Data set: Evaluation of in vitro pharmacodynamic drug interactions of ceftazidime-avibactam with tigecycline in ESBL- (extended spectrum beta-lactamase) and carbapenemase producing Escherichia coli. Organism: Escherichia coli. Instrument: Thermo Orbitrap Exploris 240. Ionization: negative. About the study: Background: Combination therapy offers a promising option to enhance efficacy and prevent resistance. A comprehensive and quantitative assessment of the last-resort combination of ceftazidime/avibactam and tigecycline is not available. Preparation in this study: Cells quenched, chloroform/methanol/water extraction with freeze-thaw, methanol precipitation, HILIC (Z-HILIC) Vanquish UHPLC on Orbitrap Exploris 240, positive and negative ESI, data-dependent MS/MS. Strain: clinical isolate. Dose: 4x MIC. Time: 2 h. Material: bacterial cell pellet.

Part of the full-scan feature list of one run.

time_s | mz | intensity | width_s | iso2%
49 | 301.2388 | 7.4e5 | 4 | -
49 | 631.4875 | 5.9e5 | 4 | -
49 | 149.0610 | 1.7e6 | 3 | -
49 | 277.1845 | 1.3e6 | 5 | -
49 | 212.1737 | 1.0e6 | 2 | -
50 | 313.2749 | 8.2e5 | 5 | -
50 | 743.4862 | 7.1e5 | 6 | -
50 | 722.5059 | 1.9e6 | 13 | -
50 | 195.1391 | 1.7e6 | 5 | -
50 | 261.1497 | 1.3e6 | 4 | -
50 | 247.1915 | 5.5e5 | 3 | -
50 | 329.2333 | 5.3e5 | 4 | -
50 | 289.1657 | 3.4e5 | 4 | -
51 | 83.0584 | 2.3e6 | 3 | -
51 | 113.0609 | 2.0e6 | 6 | -
51 | 763.5387 | 9.6e5 | 16 | -
51 | 363.2029 | 9.3e5 | 6 | -
51 | 327.2542 | 7.8e5 | 4 | -
51 | 736.5109 | 7.5e5 | 7 | -
51 | 305.1968 | 4.9e5 | 3 | -
51 | 363.2394 | 3.9e5 | 3 | -
52 | 665.4394 | 1.8e6 | 6 | -
52 | 595.5415 | 1.4e6 | 4 | -
52 | 253.1811 | 1.2e6 | 4 | -
52 | 277.1804 | 1.1e6 | 3 | -
52 | 223.1341 | 1.0e6 | 3 | -
52 | 305.1606 | 1.0e6 | 4 | -
52 | 313.2385 | 1.0e6 | 7 | -
52 | 285.2435 | 1.0e6 | 4 | -
52 | 99.0452 | 1.0e6 | 6 | -
52 | 267.1966 | 9.2e5 | 4 | -
52 | 379.1980 | 7.6e5 | 4 | -
52 | 321.1555 | 7.0e5 | 4 | -
52 | 229.1445 | 6.8e5 | 5 | -
52 | 207.1392 | 6.2e5 | 3 | -
52 | 297.1707 | 6.0e5 | 6 | -
52 | 651.6041 | 5.3e5 | 4 | -
52 | 259.1552 | 5.1e5 | 3 | -
52 | 183.1027 | 4.3e5 | 8 | -
52 | 387.2758 | 4.1e5 | 10 | -
52 | 111.0452 | 3.8e5 | 4 | -
52 | 645.4498 | 3.6e5 | 4 | -
52 | 368.3174 | 3.0e5 | 3 | -
52 | 333.1556 | 2.8e5 | 4 | -
52 | 283.1916 | 1.3e6 | 3 | -
52 | 311.2230 | 1.1e6 | 6 | -
52 | 325.2386 | 9.5e5 | 6 | -
52 | 241.1082 | 7.7e5 | 4 | -
52 | 263.1652 | 3.6e5 | 4 | -
52 | 95.0503 | 3.5e5 | 5 | -
52 | 77.0531 | 2.8e5 | 6 | -
53 | 241.1810 | 1.9e6 | 4 | -
53 | 257.2123 | 1.1e6 | 4 | -
53 | 679.4551 | 9.9e5 | 6 | -
53 | 321.1458 | 8.9e5 | 3 | -
53 | 771.5172 | 7.3e5 | 6 | -
54 | 169.1236 | 2.2e6 | 4 | -
54 | 249.1496 | 1.5e6 | 3 | -
54 | 243.1967 | 1.2e6 | 3 | -
54 | 80.0553 | 1.1e6 | 4 | -
54 | 277.1446 | 1.0e6 | 3 | -
54 | 81.5011 | 8.9e5 | 6 | -
54 | 763.5121 | 8.6e5 | 5 | -
54 | 224.1657 | 7.6e5 | 3 | -
54 | 307.1552 | 6.7e5 | 2 | -
54 | 243.1602 | 5.6e5 | 4 | -
54 | 789.5283 | 3.5e5 | 6 | -
54 | 210.1501 | 2.6e5 | 2 | -
54 | 325.2018 | 2.3e5 | 4 | -
54 | 186.8813 | 2.1e5 | 6 | -
54 | 76.4999 | 2.0e6 | 2 | -
54 | 227.1654 | 1.7e6 | 4 | -
54 | 787.5485 | 1.6e6 | 13 | -
54 | 82.8344 | 1.2e6 | 7 | -
54 | 83.1699 | 1.2e6 | 6 | -
54 | 469.3651 | 1.1e6 | 3 | -
54 | 719.5283 | 9.6e5 | 11 | -
54 | 225.1497 | 7.1e5 | 8 | -
54 | 735.4820 | 6.8e5 | 6 | -
54 | 85.9491 | 6.8e5 | 11 | -
54 | 269.1759 | 6.8e5 | 4 | -
54 | 761.4969 | 6.6e5 | 8 | -
54 | 723.5083 | 5.6e5 | 8 | -
54 | 229.1809 | 5.0e5 | 4 | -
54 | 236.1055 | 4.8e5 | 2 | -
54 | 82.9459 | 4.6e5 | 5 | -
54 | 279.1602 | 4.0e5 | 2 | -
54 | 287.2229 | 2.9e5 | 2 | -
54 | 81.6125 | 2.8e5 | 11 | -
54 | 84.6157 | 1.8e5 | 10 | -
55 | 495.2728 | 1.4e6 | 2 | -
55 | 281.1759 | 1.2e6 | 2 | -
55 | 269.1396 | 6.6e5 | 6 | -
55 | 237.1862 | 6.1e5 | 2 | -
55 | 267.1602 | 2.1e5 | 3 | -
56 | 265.0749 | 2.0e6 | 2 | -
56 | 263.1289 | 1.3e6 | 2 | -
56 | 424.2474 | 9.9e5 | 3 | -
56 | 79.6145 | 9.7e5 | 4 | -
56 | 270.2075 | 9.3e5 | 2 | -
56 | 177.0922 | 8.7e5 | 4 | -
56 | 199.1341 | 7.9e5 | 2 | -
56 | 415.3070 | 7.1e5 | 25 | -
56 | 241.1446 | 6.1e5 | 4 | -
56 | 492.3095 | 5.8e5 | 3 | -
56 | 185.1184 | 5.8e5 | 4 | -
56 | 215.1654 | 5.5e5 | 4 | -
56 | 191.1079 | 4.3e5 | 3 | -
56 | 626.5079 | 3.9e5 | 7 | -
56 | 201.1497 | 3.1e5 | 3 | -
56 | 646.4448 | 2.6e5 | 6 | -
56 | 606.4141 | 1.9e5 | 9 | -
56 | 73.7207 | 1.8e5 | 10 | -
56 | 704.4868 | 4.9e5 | 10 | -
56 | 692.5140 | 4.3e5 | 4 | -
56 | 651.5204 | 3.9e5 | 7 | -
56 | 712.4915 | 3.7e5 | 12 | -
56 | 79.5021 | 3.3e5 | 12 | -
56 | 745.5462 | 3.3e5 | 12 | -
56 | 80.9478 | 2.2e5 | 8 | -
56 | 688.7396 | 2.1e5 | 8 | -
57 | 634.4449 | 2.0e6 | 12 | 9
57 | 648.4604 | 1.1e6 | 11 | -
57 | 632.4292 | 7.1e5 | 11 | -
57 | 416.3750 | 6.1e5 | 4 | -
57 | 732.5176 | 3.0e5 | 9 | -
57 | 688.2464 | 1.8e5 | 9 | -
57 | 684.4596 | 1.6e5 | 8 | -
57 | 78.0572 | 1.3e6 | 4 | -
57 | 76.6114 | 9.7e5 | 5 | -
57 | 80.0553 | 4.9e5 | 7 | -
57 | 757.5574 | 2.8e5 | 12 | -
57 | 401.2913 | 2.0e5 | 16 | -
58 | 79.3906 | 8.5e5 | 12 | -
58 | 82.5052 | 2.8e5 | 11 | -
58 | 73.3853 | 2.2e5 | 10 | -
58 | 76.7228 | 1.7e5 | 9 | -
59 | 691.5107 | 1.8e6 | 10 | -
59 | 79.6145 | 1.4e6 | 8 | -
59 | 73.6092 | 4.9e5 | 6 | -
59 | 78.1687 | 4.5e5 | 11 | -
59 | 79.7260 | 4.4e5 | 10 | -
59 | 201.0256 | 1.9e5 | 6 | -
59 | 713.4948 | 1.8e5 | 8 | -
59 | 83.2813 | 1.5e5 | 6 | -
59 | 756.5536 | 5.9e5 | 10 | -
59 | 649.4638 | 3.5e5 | 11 | -
59 | 123.9021 | 2.2e5 | 4 | -
59 | 82.6167 | 1.1e5 | 8 | -
59 | 179.8729 | 9.8e4 | 4 | -
61 | 659.4475 | 1.5e5 | 6 | -
61 | 845.6574 | 1.8e5 | 7 | -
61 | 672.4602 | 1.2e5 | 6 | -
61 | 121.0886 | 8.9e4 | 12 | -
62 | 730.5027 | 2.7e5 | 11 | -
62 | 76.7238 | 1.2e5 | 9 | -
62 | 381.3741 | 1.1e5 | 6 | -
62 | 451.4522 | 8.0e4 | 8 | -
63 | 102.0561 | 1.3e5 | 7 | -
63 | 640.5234 | 8.8e4 | 7 | -
64 | 113.0608 | 9.2e4 | 5 | -
64 | 653.5359 | 4.1e5 | 21 | -
64 | 390.2949 | 1.4e5 | 19 | -
64 | 688.7315 | 1.2e5 | 11 | -
64 | 235.0977 | 7.6e4 | 4 | -
65 | 625.5045 | 5.8e5 | 19 | -
65 | 259.1088 | 1.9e5 | 8 | -
65 | 134.0473 | 1.2e5 | 4 | -
65 | 407.3902 | 1.1e5 | 7 | -
66 | 741.5264 | 8.6e4 | 4 | -
66 | 247.1705 | 6.0e4 | 9 | -
67 | 115.0402 | 8.6e4 | 13 | -
67 | 136.8633 | 6.9e4 | 4 | -
67 | 298.2469 | 5.4e4 | 10 | -
67 | 255.2243 | 1.1e5 | 18 | -
67 | 211.0977 | 5.3e4 | 8 | -
68 | 627.5607 | 1.5e5 | 5 | -
68 | 312.2992 | 8.1e4 | 16 | -
68 | 340.1883 | 7.3e4 | 7 | -
68 | 396.3489 | 5.2e4 | 6 | -
69 | 61.0182 | 2.2e6 | 3 | -
69 | 106.0412 | 3.6e5 | 3 | -
69 | 655.5427 | 7.0e4 | 4 | -
69 | 409.4056 | 6.6e4 | 12 | -
69 | 787.8271 | 6.1e4 | 7 | -
69 | 153.0923 | 6.0e4 | 8 | -
69 | 170.0920 | 5.9e4 | 8 | -
69 | 745.7799 | 5.8e4 | 8 | -
69 | 283.2696 | 5.3e4 | 4 | -
69 | 208.0981 | 4.8e4 | 6 | -
69 | 141.0171 | 5.8e5 | 23 | -
69 | 654.5787 | 3.9e5 | 16 | -
69 | 157.1179 | 8.8e4 | 7 | -
69 | 847.4429 | 8.8e4 | 4 | -
69 | 248.9733 | 6.3e4 | 9 | -
69 | 239.1654 | 5.1e4 | 6 | -
70 | 255.2421 | 7.0e4 | 8 | -
70 | 667.5505 | 6.6e4 | 4 | -
70 | 416.3752 | 4.9e4 | 8 | -
70 | 127.0497 | 4.9e4 | 4 | -
70 | 61.0181 | 2.3e6 | 7 | -
70 | 255.2262 | 4.9e4 | 6 | -
71 | 627.5496 | 2.5e5 | 11 | -
71 | 655.5820 | 1.8e5 | 14 | -
71 | 185.0822 | 5.1e4 | 6 | -
72 | 134.8649 | 1.5e5 | 7 | -
72 | 158.9392 | 1.1e5 | 6 | -
72 | 132.9003 | 9.0e4 | 10 | -
72 | 136.8918 | 4.7e5 | 8 | -
72 | 65.0146 | 3.4e5 | 17 | -
72 | 255.1005 | 1.4e5 | 6 | -
73 | 213.1498 | 6.6e5 | 10 | -
73 | 135.8949 | 1.6e5 | 8 | -
73 | 363.1850 | 5.9e4 | 3 | -
73 | 376.1649 | 5.3e4 | 4 | -
73 | 240.2051 | 5.2e4 | 9 | -
73 | 582.5293 | 5.1e4 | 6 | -
74 | 134.8948 | 1.4e6 | 8 | -
74 | 253.1114 | 1.9e5 | 6 | -
74 | 249.1499 | 1.6e5 | 8 | -
74 | 235.1215 | 1.4e5 | 11 | -
74 | 637.5886 | 1.1e5 | 9 | -
74 | 721.6824 | 8.3e4 | 4 | -
74 | 137.8920 | 7.7e4 | 2 | -
74 | 171.8317 | 6.2e4 | 4 | -
74 | 595.5420 | 1.2e6 | 9 | 8
74 | 194.9060 | 1.5e5 | 5 | -
74 | 160.9356 | 8.1e4 | 9 | -
74 | 388.2794 | 6.4e4 | 7 | -
74 | 102.0642 | 5.5e4 | 10 | -
74 | 116.0718 | 4.9e4 | 9 | -
74 | 206.1632 | 4.5e4 | 8 | -
75 | 623.5729 | 2.1e6 | 10 | 10
75 | 651.6043 | 9.2e5 | 10 | 13
75 | 609.5573 | 3.1e5 | 8 | -
75 | 352.2135 | 3.0e5 | 12 | -
75 | 239.0598 | 2.0e5 | 15 | -
75 | 167.8369 | 1.8e5 | 5 | -
75 | 169.8338 | 1.7e5 | 4 | -
75 | 581.5262 | 1.5e5 | 5 | -
75 | 165.0410 | 1.1e5 | 16 | -
75 | 313.0788 | 1.1e5 | 8 | -
75 | 182.9888 | 7.5e4 | 3 | -
75 | 292.1921 | 7.1e4 | 6 | -
75 | 187.0978 | 7.0e4 | 9 | -
75 | 96.0092 | 6.3e4 | 4 | -
76 | 65.0146 | 1.6e6 | 5 | -
76 | 109.0409 | 6.2e5 | 5 | -
76 | 171.0679 | 3.8e5 | 4 | -
76 | 97.0408 | 3.1e5 | 7 | -
76 | 136.0518 | 2.1e5 | 8 | -
76 | 200.0944 | 1.2e5 | 5 | -
76 | 189.0784 | 1.0e5 | 5 | -
76 | 162.0675 | 9.8e4 | 8 | -
76 | 338.1976 | 8.6e4 | 4 | -
76 | 177.0783 | 8.2e4 | 3 | -
76 | 420.2509 | 7.3e4 | 11 | -
76 | 770.4952 | 6.7e4 | 4 | -
76 | 223.1341 | 6.6e4 | 11 | -
76 | 99.0452 | 5.7e4 | 3 | -
76 | 241.1810 | 1.2e5 | 9 | -
76 | 71.0139 | 9.0e4 | 9 | -
76 | 383.3174 | 8.2e4 | 6 | -
76 | 115.0514 | 6.2e4 | 4 | -
77 | 599.5295 | 8.9e5 | 7 | 34
77 | 626.5474 | 8.6e5 | 14 | -
77 | 79.9438 | 7.4e5 | 3 | -
77 | 79.6145 | 4.7e5 | 3 | -
77 | 598.5165 | 4.6e5 | 14 | -
77 | 79.3906 | 3.7e5 | 9 | -
77 | 658.4439 | 2.2e5 | 4 | -
77 | 125.0358 | 2.1e5 | 11 | -
77 | 76.4992 | 1.8e5 | 6 | -
77 | 73.6093 | 1.7e5 | 9 | -
77 | 704.4874 | 1.5e5 | 8 | -
77 | 298.1297 | 1.2e5 | 12 | -
77 | 379.2525 | 1.2e5 | 8 | -
77 | 196.9945 | 9.9e4 | 8 | -
77 | 116.0799 | 9.0e4 | 6 | -
77 | 257.2124 | 6.2e4 | 8 | -
77 | 325.1845 | 2.2e6 | 18 | -
77 | 76.4999 | 1.4e6 | 9 | -
77 | 571.4975 | 6.6e5 | 7 | -
77 | 219.1028 | 5.5e5 | 5 | -
77 | 130.0412 | 5.0e5 | 8 | -
77 | 305.2157 | 4.5e5 | 6 | -
77 | 627.5613 | 4.1e5 | 7 | 43
77 | 76.6114 | 3.9e5 | 9 | -
77 | 692.5138 | 2.4e5 | 11 | -
77 | 183.1392 | 2.2e5 | 9 | -
77 | 649.4638 | 2.1e5 | 3 | -
77 | 732.5457 | 2.0e5 | 8 | -
77 | 161.0835 | 1.6e5 | 9 | -
77 | 184.0631 | 1.5e5 | 6 | -
77 | 319.2315 | 1.5e5 | 7 | -
77 | 79.5021 | 1.4e5 | 9 | -
77 | 146.0726 | 1.3e5 | 6 | -
77 | 435.2698 | 1.2e5 | 14 | -
77 | 121.0294 | 1.2e5 | 5 | -
77 | 212.0944 | 1.1e5 | 6 | -
77 | 710.4761 | 1.1e5 | 7 | -
77 | 252.1003 | 9.5e4 | 6 | -
77 | 188.0943 | 8.9e4 | 6 | -
77 | 199.0978 | 8.7e4 | 11 | -
77 | 158.0726 | 6.8e4 | 5 | -
77 | 165.0782 | 6.0e4 | 6 | -
78 | 718.5293 | 1.8e6 | 11 | -
78 | 297.1530 | 1.3e6 | 8 | 7
78 | 744.5458 | 6.1e5 | 10 | -
78 | 78.0572 | 5.4e5 | 9 | -
78 | 119.0171 | 4.7e5 | 24 | -
78 | 179.0383 | 3.9e5 | 19 | -
78 | 340.2038 | 3.4e5 | 12 | -
78 | 205.1599 | 3.2e5 | 34 | -
78 | 691.4991 | 2.8e5 | 5 | -
78 | 705.5155 | 2.6e5 | 10 | -
78 | 172.9580 | 1.6e5 | 18 | -
78 | 78.1687 | 1.5e5 | 10 | -
78 | 82.5052 | 1.5e5 | 9 | -
78 | 271.1915 | 1.3e5 | 7 | -
78 | 134.8663 | 1.2e5 | 4 | -
78 | 732.5179 | 1.2e5 | 8 | -
78 | 214.1451 | 1.1e5 | 6 | -
78 | 73.7208 | 6.1e4 | 5 | -
79 | 107.0445 | 1.1e6 | 6 | -
79 | 145.0521 | 1.0e6 | 6 | -
79 | 120.0568 | 6.0e5 | 6 | -
79 | 69.0095 | 4.7e5 | 5 | -
79 | 66.0098 | 4.0e5 | 7 | -
79 | 90.0098 | 4.0e5 | 7 | -
79 | 134.0361 | 3.8e5 | 4 | -
79 | 163.0627 | 3.7e5 | 5 | -
79 | 67.0302 | 3.0e5 | 6 | -
79 | 712.4918 | 2.5e5 | 9 | -
79 | 104.0255 | 2.3e5 | 4 | -
79 | 116.0255 | 1.9e5 | 9 | -
79 | 79.7261 | 1.9e5 | 6 | -
79 | 96.0568 | 1.8e5 | 4 | -
79 | 130.9443 | 1.8e5 | 9 | -
79 | 107.0252 | 1.8e5 | 6 | -
79 | 150.0674 | 1.8e5 | 9 | -
79 | 123.0565 | 1.7e5 | 7 | -
79 | 166.0545 | 1.6e5 | 10 | -
79 | 110.0361 | 1.4e5 | 7 | -
79 | 323.1689 | 1.3e5 | 8 | -
79 | 149.0470 | 1.3e5 | 6 | -
79 | 136.9913 | 1.3e5 | 7 | -
79 | 255.1967 | 1.2e5 | 16 | -
79 | 688.2454 | 8.8e4 | 6 | -
79 | 257.1395 | 8.8e4 | 6 | -
79 | 641.0901 | 8.5e4 | 14 | -
79 | 283.1375 | 8.2e4 | 4 | -
79 | 299.2593 | 6.1e5 | 7 | -
79 | 100.9337 | 3.3e5 | 9 | -
79 | 756.5539 | 3.0e5 | 12 | -
79 | 94.9807 | 2.8e5 | 12 | -
79 | 215.1289 | 2.0e5 | 5 | -
79 | 351.2212 | 1.6e5 | 7 | -
79 | 327.1803 | 1.5e5 | 9 | -
79 | 730.5030 | 1.4e5 | 8 | -
79 | 353.2166 | 1.4e5 | 12 | -
79 | 665.4857 | 1.3e5 | 9 | -
79 | 678.4982 | 1.2e5 | 10 | -
79 | 433.3324 | 1.2e5 | 4 | -
79 | 167.1078 | 1.2e5 | 9 | -
79 | 321.1459 | 1.2e5 | 6 | -
79 | 370.2970 | 1.1e5 | 12 | -
79 | 287.1864 | 9.6e4 | 5 | -
79 | 220.1061 | 6.6e4 | 6 | -
80 | 339.2002 | 1.5e6 | 17 | -
80 | 79.9438 | 1.2e6 | 4 | -
80 | 83.1699 | 6.5e5 | 4 | -
80 | 291.2001 | 6.1e5 | 8 | -
80 | 297.2435 | 4.4e5 | 8 | -
80 | 673.4613 | 3.1e5 | 14 | -
80 | 132.8680 | 2.3e5 | 19 | -
80 | 573.4943 | 2.2e5 | 8 | -
80 | 740.5233 | 1.9e5 | 5 | -
80 | 337.2059 | 1.8e5 | 4 | -
80 | 328.1688 | 1.7e5 | 8 | -
80 | 81.6125 | 1.6e5 | 4 | -
80 | 213.1133 | 1.3e5 | 9 | -
80 | 313.2751 | 1.1e5 | 6 | -
80 | 283.2567 | 9.4e4 | 3 | -
80 | 172.1247 | 8.4e4 | 6 | -
80 | 736.4881 | 7.2e4 | 6 | -
81 | 107.0364 | 1.7e6 | 2 | -
81 | 92.0255 | 7.4e5 | 5 | -
81 | 91.0302 | 6.6e5 | 7 | -
81 | 132.0569 | 6.5e5 | 10 | -
81 | 326.1878 | 4.4e5 | 13 | -
81 | 105.0459 | 3.1e5 | 11 | -
81 | 239.0958 | 2.5e5 | 4 | -
81 | 82.9459 | 1.9e5 | 5 | -
81 | 349.1693 | 1.9e5 | 3 | -
81 | 195.1392 | 1.4e5 | 7 | -
81 | 117.0201 | 9.4e4 | 6 | -
81 | 229.1447 | 8.8e4 | 7 | -
81 | 237.1862 | 7.6e4 | 4 | -
81 | 61.0181 | 2.1e6 | 17 | -
